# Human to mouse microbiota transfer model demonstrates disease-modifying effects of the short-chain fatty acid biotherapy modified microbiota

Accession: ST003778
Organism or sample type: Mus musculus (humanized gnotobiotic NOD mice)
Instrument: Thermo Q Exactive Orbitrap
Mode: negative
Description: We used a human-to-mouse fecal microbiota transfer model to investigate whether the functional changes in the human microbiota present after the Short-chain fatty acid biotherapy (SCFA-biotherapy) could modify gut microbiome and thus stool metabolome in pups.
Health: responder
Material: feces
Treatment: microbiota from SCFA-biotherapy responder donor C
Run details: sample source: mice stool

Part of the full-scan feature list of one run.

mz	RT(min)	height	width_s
194.046	9.82	3.5e5	42
460.120	9.82	3.4e5	8
156.030	9.82	3.1e5	25
211.061	9.82	2.8e5	35
651.309	9.82	2.7e5	13
271.046	9.82	2.7e5	17
260.077	9.82	2.6e5	31
290.068	9.82	2.6e5	9
179.046	9.82	2.3e5	11
451.066	9.83	1.0e6	19
291.109	9.83	5.3e5	47
282.029	9.83	4.2e5	18
324.023	9.83	4.0e5	22
197.118	9.83	3.6e5	48
305.036	9.83	3.5e5	14
200.056	9.85	2.2e6	30
251.103	9.85	5.2e5	22
369.112	9.85	3.3e5	15
160.040	9.85	2.7e5	13
292.082	9.85	2.5e5	6
265.044	9.86	1.4e6	14
181.018	9.86	3.4e5	15
202.108	9.86	3.4e5	7
147.057	9.86	2.8e5	12
361.114	9.88	1.8e6	23
220.082	9.88	1.6e6	29
306.057	9.88	1.1e6	13
327.072	9.88	1.1e6	15
279.039	9.88	7.3e5	14
147.045	9.88	5.7e5	15
210.992	9.88	3.0e5	14
273.134	9.88	2.7e5	60
412.124	9.88	2.5e5	21
303.157	9.89	8.7e5	12
327.044	9.89	5.2e5	15
304.103	9.89	5.0e5	30
198.041	9.89	3.9e5	18
281.036	9.89	2.8e5	11
370.114	9.89	2.6e5	30
228.051	9.89	2.6e5	43
176.056	9.91	1.7e6	36
249.007	9.91	5.4e5	13
349.114	9.91	5.1e5	19
186.971	9.91	3.6e5	43
284.054	9.91	3.3e5	15
156.078	9.91	2.9e5	15
167.035	9.92	1.2e6	16
259.118	9.92	1.0e6	16
241.072	9.92	6.1e5	35
301.035	9.92	5.1e5	28
215.104	9.92	3.9e5	15
284.114	9.92	3.1e5	45
216.034	9.92	2.8e5	17
324.122	9.92	2.6e5	15
225.051	9.92	2.5e5	23
174.099	9.94	2.5e6	14
214.045	9.94	7.0e5	15
184.073	9.94	6.7e5	21
240.053	9.94	3.0e5	17
298.093	9.94	2.8e5	46
248.056	9.94	2.6e5	14
421.130	9.94	2.5e5	18
123.045	9.95	7.5e5	16
347.124	9.95	3.7e5	30
202.088	9.95	3.5e5	5
156.943	9.95	3.3e5	55
196.993	9.95	3.2e5	14
316.103	9.95	2.7e5	29
240.088	9.97	1.7e6	44
165.023	9.97	1.7e6	31
122.066	9.97	6.3e5	12
362.117	9.97	3.1e5	20
263.023	9.97	2.9e5	14
334.114	9.97	2.7e5	18
399.189	9.97	2.7e5	14
355.126	9.97	2.4e5	11
206.960	9.98	4.3e5	8
207.051	9.98	3.3e5	68
237.088	9.98	2.6e5	27
452.069	9.98	2.5e5	15
248.114	10.00	1.1e6	21
114.020	10.00	3.1e5	20
530.128	10.00	3.1e5	15
379.151	10.00	3.0e5	26
223.039	10.00	2.7e5	11
272.077	10.01	2.1e6	66
228.979	10.01	2.0e6	14
659.332	10.01	5.5e5	15
193.552	10.01	4.9e5	13
245.078	10.01	4.9e5	15
180.067	10.01	3.6e5	72
415.172	10.01	2.6e5	9
323.077	10.03	9.7e5	28
456.117	10.03	3.9e5	13
171.030	10.03	3.2e5	18
215.066	10.03	3.0e5	45
412.054	10.03	2.5e5	8
299.075	10.03	2.4e5	15
198.077	10.04	1.4e6	16
159.030	10.04	1.4e6	42
201.113	10.04	1.2e6	56
265.119	10.04	1.1e6	13
173.082	10.04	9.7e5	37
275.102	10.04	5.6e5	15
135.045	10.04	2.6e5	17
352.104	10.04	2.5e5	19
268.997	10.04	2.4e5	12
193.050	10.06	2.3e6	18
410.075	10.06	9.8e5	12
204.981	10.06	3.1e5	16
294.098	10.06	2.7e5	47
277.105	10.06	2.5e5	22
90.028	10.06	2.3e5	7
174.041	10.07	1.1e6	16
284.078	10.07	5.6e5	55
432.122	10.07	5.4e5	20
290.125	10.07	3.9e5	45
270.062	10.07	3.7e5	32
390.131	10.07	3.5e5	9
243.098	10.07	2.8e5	15
408.177	10.07	2.8e5	11
150.056	10.07	2.4e5	9
149.072	10.09	7.9e5	19
451.194	10.09	7.6e5	15
343.151	10.09	4.4e5	18
268.971	10.09	4.4e5	11
171.066	10.09	2.7e5	5
201.077	10.09	2.4e5	14
496.121	10.10	3.9e5	15
432.057	10.10	3.4e5	12
453.101	10.10	3.3e5	12
279.096	10.10	3.2e5	17
346.162	10.10	2.5e5	27
424.208	10.10	2.4e5	14
173.540	10.12	1.1e6	23
401.157	10.12	3.3e5	15
239.104	10.12	2.8e5	35
343.116	10.12	2.7e5	14
122.061	10.12	2.6e5	25
222.099	10.12	2.6e5	15
162.056	10.12	2.5e5	21
209.093	10.12	2.5e5	5
244.083	10.13	1.9e6	50
327.132	10.13	1.0e6	23
158.046	10.13	9.7e5	34
201.052	10.13	9.4e5	17
258.098	10.13	9.2e5	25
407.164	10.13	4.4e5	19
257.114	10.13	3.9e5	33
348.089	10.13	3.5e5	30
677.495	10.13	3.1e5	14
323.125	10.13	2.7e5	7
354.059	10.13	2.7e5	11
101.024	10.15	6.6e5	66
339.118	10.15	3.6e5	16
465.150	10.15	3.6e5	25
202.109	10.16	1.1e6	9
460.194	10.16	4.7e5	16
219.013	10.16	3.7e5	12
387.134	10.16	2.8e5	20
495.119	10.18	1.2e6	21
292.104	10.18	8.8e5	38
273.038	10.18	6.9e5	21
378.130	10.18	6.3e5	15
224.092	10.18	5.0e5	14
112.052	10.18	4.7e5	20
398.074	10.18	3.2e5	16
394.135	10.18	2.9e5	20
368.146	10.18	2.8e5	11
183.066	10.18	2.7e5	5
197.005	10.20	4.3e5	14
412.187	10.20	3.4e5	16
223.082	10.20	2.5e5	12
230.067	10.21	8.1e5	34
385.092	10.21	7.9e5	17
539.140	10.21	6.6e5	14
438.161	10.21	6.3e5	20
218.103	10.21	5.3e5	65
384.076	10.21	5.1e5	21
136.028	10.21	3.4e5	11
326.124	10.21	3.3e5	11
567.204	10.21	2.5e5	6
100.982	10.21	2.4e5	17
141.019	10.23	5.8e5	19
129.019	10.23	4.7e5	41
305.116	10.23	4.4e5	21
293.088	10.23	3.5e5	28
110.036	10.24	2.5e6	13
201.041	10.24	1.3e6	27
181.050	10.24	1.2e6	15
172.025	10.24	6.2e5	13
389.156	10.24	5.1e5	13
154.014	10.24	4.1e5	14
280.083	10.24	3.3e5	56
215.093	10.24	2.6e5	5
235.082	10.26	1.6e6	53
228.099	10.26	1.5e6	34
196.072	10.26	1.3e6	27
429.161	10.26	3.8e5	15
302.088	10.26	2.8e5	5
